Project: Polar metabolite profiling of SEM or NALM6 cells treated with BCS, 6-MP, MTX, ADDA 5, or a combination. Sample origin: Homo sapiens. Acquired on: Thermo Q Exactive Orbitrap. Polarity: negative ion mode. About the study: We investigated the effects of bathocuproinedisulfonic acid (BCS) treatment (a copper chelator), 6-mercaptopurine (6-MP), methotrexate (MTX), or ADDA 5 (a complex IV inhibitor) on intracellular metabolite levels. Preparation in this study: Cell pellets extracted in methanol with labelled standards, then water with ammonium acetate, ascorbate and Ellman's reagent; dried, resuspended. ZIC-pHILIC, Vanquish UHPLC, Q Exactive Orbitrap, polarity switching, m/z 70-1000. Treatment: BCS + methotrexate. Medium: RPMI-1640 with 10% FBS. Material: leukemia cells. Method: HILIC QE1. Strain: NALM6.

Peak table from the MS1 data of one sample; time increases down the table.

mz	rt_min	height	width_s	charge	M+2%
85.004	14.43	4.7e5	26	-	-
150.017	14.46	4.5e5	10	-	-
410.961	14.46	4.2e5	10	-	-
88.004	14.57	8.6e5	8	-	-
229.977	14.59	9.0e5	7	-	-
251.016	14.59	6.3e5	7	1	-
111.009	14.60	1.0e6	18	-	-
191.020	14.60	6.0e5	10	-	-
76.970	14.60	4.9e5	11	-	-
88.988	14.65	2.3e6	38	-	-
73.017	14.65	1.3e6	10	-	-
154.015	14.76	6.7e6	15	1	-
306.986	14.76	3.2e6	7	1	7
335.017	14.76	2.7e6	7	1	1
381.971	14.76	2.5e6	7	-	-
229.977	14.76	1.6e6	6	1	3
185.987	14.76	1.5e6	8	-	-
382.965	14.76	8.9e5	7	-	-
154.948	14.76	7.0e5	8	-	-
232.925	14.76	4.4e5	3	-	-
170.010	14.79	3.9e6	8	1	-
147.030	14.79	3.6e6	46	-	-
129.020	14.79	3.4e6	66	-	-
175.025	14.79	3.3e6	13	1	-
105.019	14.79	3.0e6	80	-	-
88.988	14.79	2.1e6	25	-	-
127.004	14.79	1.7e6	25	1	-
172.958	14.79	1.3e6	13	-	-
116.929	14.79	1.0e6	13	-	-
99.009	14.79	9.8e5	71	-	-
89.025	14.79	9.5e5	8	-	-
194.906	14.79	8.5e5	13	-	-
390.032	14.79	7.2e5	7	1	-
257.982	14.79	6.3e5	14	1	10
96.970	14.79	5.7e5	23	-	-
74.025	14.79	4.4e5	23	-	-
251.016	14.81	7.6e5	13	-	-
80.965	14.82	1.2e6	15	-	-
191.020	14.82	6.6e5	13	-	-
76.970	14.82	5.1e5	13	-	-
